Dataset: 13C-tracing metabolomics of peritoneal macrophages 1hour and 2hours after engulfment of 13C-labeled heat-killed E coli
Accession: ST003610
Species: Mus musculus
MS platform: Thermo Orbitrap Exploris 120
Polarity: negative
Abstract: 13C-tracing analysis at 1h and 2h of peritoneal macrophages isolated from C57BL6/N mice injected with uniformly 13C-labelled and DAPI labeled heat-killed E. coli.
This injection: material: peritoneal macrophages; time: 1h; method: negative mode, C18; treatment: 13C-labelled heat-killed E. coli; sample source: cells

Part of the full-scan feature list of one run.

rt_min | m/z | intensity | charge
3.36 | 536.406 | 1.3e5 | -
3.36 | 819.496 | 1.3e5 | -
3.36 | 710.973 | 1.0e5 | -
3.36 | 631.365 | 9.2e4 | -
3.37 | 572.328 | 4.3e5 | -
3.37 | 538.396 | 1.3e5 | -
3.37 | 248.582 | 1.1e5 | -
3.37 | 83.025 | 6.3e5 | -
3.37 | 108.902 | 1.6e5 | -
3.37 | 826.558 | 1.1e5 | -
3.37 | 698.470 | 9.1e4 | -
3.37 | 365.290 | 1.1e5 | -
3.37 | 711.979 | 1.0e5 | -
3.37 | 799.553 | 9.7e4 | -
3.38 | 369.268 | 4.5e5 | -
3.38 | 659.379 | 2.9e5 | -
3.38 | 121.016 | 1.2e5 | -
3.38 | 91.317 | 1.9e5 | -
3.38 | 697.965 | 1.2e5 | -
3.38 | 134.891 | 1.0e5 | -
3.38 | 804.570 | 1.0e5 | -
3.38 | 281.249 | 1.0e5 | -
3.38 | 734.498 | 9.7e4 | -
3.39 | 365.249 | 4.3e5 | -
3.39 | 509.336 | 3.1e5 | -
3.39 | 202.970 | 1.6e5 | -
3.39 | 313.165 | 1.1e5 | -
3.39 | 125.900 | 9.5e4 | -
3.39 | 389.326 | 2.3e5 | -
3.39 | 399.252 | 1.4e5 | -
3.39 | 803.556 | 1.3e5 | -
3.39 | 819.553 | 1.1e5 | -
3.39 | 222.125 | 1.1e5 | -
3.39 | 864.571 | 9.6e4 | -
3.40 | 92.928 | 8.8e5 | -
3.40 | 344.170 | 2.7e5 | -
3.40 | 127.341 | 1.6e5 | -
3.40 | 151.874 | 1.4e5 | -
3.40 | 711.476 | 1.1e5 | -
3.40 | 149.995 | 1.1e5 | -
3.40 | 199.007 | 1.1e5 | -
3.40 | 723.981 | 1.1e5 | -
3.40 | 654.462 | 8.6e5 | -
3.40 | 369.268 | 4.8e5 | -
3.40 | 681.553 | 2.9e5 | -
3.40 | 724.524 | 1.8e5 | -
3.40 | 110.976 | 1.3e5 | -
3.40 | 819.595 | 1.3e5 | -
3.40 | 680.474 | 1.1e5 | -
3.41 | 817.535 | 6.3e5 | -
3.41 | 765.527 | 2.5e5 | -
3.41 | 134.898 | 2.0e5 | -
3.41 | 579.358 | 1.5e5 | -
3.41 | 762.585 | 1.5e5 | -
3.41 | 733.434 | 2.0e5 | -
3.41 | 402.142 | 1.9e5 | -
3.41 | 481.116 | 1.1e5 | -
3.41 | 349.073 | 1.0e5 | -
3.41 | 365.280 | 4.5e5 | -
3.41 | 822.650 | 2.5e5 | -
3.41 | 91.317 | 2.2e5 | -
3.41 | 112.999 | 1.5e5 | -
3.41 | 682.547 | 1.4e5 | -
3.41 | 180.034 | 1.3e5 | -
3.41 | 715.423 | 1.2e5 | -
3.41 | 866.591 | 1.2e5 | -
3.41 | 97.328 | 1.1e5 | -
3.41 | 457.275 | 1.0e5 | -
3.41 | 418.344 | 9.0e4 | -
3.42 | 268.059 | 1.5e5 | -
3.42 | 573.331 | 1.1e5 | -
3.42 | 423.145 | 1.1e5 | -
3.42 | 697.463 | 9.9e4 | -
3.42 | 631.365 | 9.4e4 | -
3.42 | 737.625 | 2.5e5 | -
3.42 | 736.622 | 1.9e5 | -
3.42 | 295.264 | 1.5e5 | -
3.42 | 298.156 | 1.3e5 | -
3.42 | 307.195 | 1.2e5 | -
3.42 | 816.575 | 1.0e5 | -
3.42 | 121.016 | 9.5e4 | -
3.43 | 764.523 | 5.1e5 | -
3.43 | 367.256 | 3.9e5 | -
3.43 | 687.981 | 1.1e5 | -
3.43 | 774.636 | 1.1e5 | -
3.43 | 791.403 | 1.1e5 | -
3.43 | 539.326 | 9.7e4 | -
3.43 | 126.965 | 6.3e5 | -
3.43 | 83.025 | 3.5e5 | -
3.43 | 573.322 | 1.5e5 | -
3.43 | 97.328 | 1.0e5 | -
3.43 | 727.548 | 9.5e4 | -
3.44 | 339.231 | 9.6e4 | -
3.44 | 734.436 | 9.2e4 | -
3.44 | 248.973 | 1.5e5 | -
3.44 | 819.552 | 1.1e5 | -
3.45 | 821.567 | 2.0e5 | -
3.45 | 75.395 | 9.8e4 | -
3.45 | 821.649 | 4.1e5 | -
3.45 | 509.381 | 3.5e5 | -
3.45 | 840.532 | 1.6e5 | -
3.45 | 714.508 | 1.4e5 | -
3.45 | 745.558 | 9.9e4 | -
3.46 | 647.306 | 4.5e5 | -
3.46 | 797.553 | 2.0e5 | -
3.46 | 127.341 | 1.7e5 | -
3.46 | 525.201 | 1.5e5 | -
3.46 | 493.188 | 1.2e5 | -
3.46 | 166.994 | 1.0e5 | -
3.46 | 582.403 | 1.0e5 | -
3.46 | 445.256 | 1.0e5 | -
3.46 | 484.331 | 1.0e5 | -
3.46 | 887.562 | 9.9e4 | -
3.46 | 769.535 | 3.7e5 | -
3.46 | 752.588 | 3.7e5 | -
3.46 | 770.529 | 2.4e5 | -
3.46 | 309.174 | 1.4e5 | -
3.46 | 147.959 | 1.4e5 | -
3.46 | 779.577 | 1.3e5 | -
3.46 | 97.328 | 1.1e5 | -
3.46 | 306.197 | 1.0e5 | -
3.46 | 112.015 | 1.0e5 | -
3.46 | 793.557 | 9.5e4 | -
3.46 | 700.486 | 9.1e4 | -
3.46 | 747.517 | 4.3e5 | -
3.46 | 757.524 | 3.9e5 | 1
3.46 | 365.279 | 3.7e5 | -
3.46 | 465.308 | 1.4e5 | -
3.46 | 753.547 | 1.2e5 | -
3.46 | 844.607 | 9.6e4 | -
3.47 | 366.222 | 2.0e5 | -
3.47 | 662.379 | 1.2e5 | -
3.47 | 178.067 | 1.0e5 | -
3.47 | 688.582 | 9.0e4 | -
3.47 | 585.528 | 1.3e5 | -
3.47 | 618.485 | 1.2e5 | -
3.48 | 91.317 | 2.1e5 | -
3.48 | 495.303 | 1.2e5 | -
3.48 | 780.568 | 1.1e5 | -
3.48 | 816.575 | 1.0e5 | -
3.48 | 551.363 | 9.2e4 | -
3.49 | 655.455 | 7.0e5 | -
3.49 | 581.401 | 2.1e5 | -
3.49 | 526.378 | 1.5e5 | -
3.49 | 818.548 | 1.4e5 | -
3.49 | 843.551 | 2.3e5 | -
3.49 | 161.914 | 1.4e5 | -
3.49 | 180.034 | 1.0e5 | -
3.49 | 395.239 | 9.6e4 | -
3.49 | 799.555 | 9.5e4 | -
3.50 | 523.378 | 8.9e5 | 1
3.50 | 92.928 | 8.2e5 | -
3.50 | 509.336 | 3.2e5 | 1
3.50 | 367.246 | 2.3e5 | -
3.50 | 629.368 | 1.8e5 | -
3.50 | 75.009 | 9.4e4 | -
3.50 | 755.527 | 8.2e5 | -
3.50 | 369.268 | 5.0e5 | -
3.50 | 365.249 | 4.4e5 | -
3.50 | 820.564 | 3.9e5 | -
3.50 | 704.569 | 2.3e5 | -
3.50 | 649.519 | 2.0e5 | -
3.50 | 439.301 | 1.8e5 | -
3.50 | 470.261 | 1.5e5 | -
3.50 | 268.059 | 1.3e5 | -
3.50 | 214.859 | 1.2e5 | -
3.50 | 134.891 | 1.1e5 | -
3.50 | 671.466 | 1.0e5 | -
3.50 | 728.559 | 1.0e5 | -
3.50 | 91.816 | 9.2e4 | -
3.50 | 768.531 | 7.0e5 | -
3.50 | 248.582 | 1.4e5 | -
3.51 | 739.632 | 1.6e5 | -
3.51 | 710.973 | 1.4e5 | -
3.52 | 594.376 | 2.8e5 | -
3.52 | 83.025 | 4.3e5 | -
3.52 | 365.279 | 3.8e5 | -
3.52 | 367.249 | 2.1e5 | -
3.52 | 399.252 | 1.1e5 | -
3.52 | 863.565 | 1.1e5 | -
3.52 | 327.180 | 1.0e5 | -
3.52 | 780.570 | 9.7e4 | -
3.53 | 690.508 | 1.2e5 | -
3.53 | 194.906 | 1.1e5 | -
3.53 | 699.980 | 1.1e5 | -
3.53 | 687.980 | 1.0e5 | -
3.53 | 699.517 | 9.3e4 | -
3.53 | 367.269 | 8.9e5 | -
3.53 | 389.293 | 2.2e5 | -
3.53 | 724.525 | 1.7e5 | -
3.53 | 112.999 | 1.3e5 | -
3.53 | 371.138 | 1.2e5 | -
3.53 | 727.548 | 9.8e4 | -
3.53 | 767.520 | 9.2e4 | -
3.54 | 746.513 | 8.2e5 | -
3.54 | 794.547 | 7.2e5 | -
3.54 | 756.530 | 4.0e5 | -
3.54 | 656.458 | 3.6e5 | 1
3.54 | 842.548 | 3.5e5 | -
3.54 | 365.285 | 1.8e5 | -
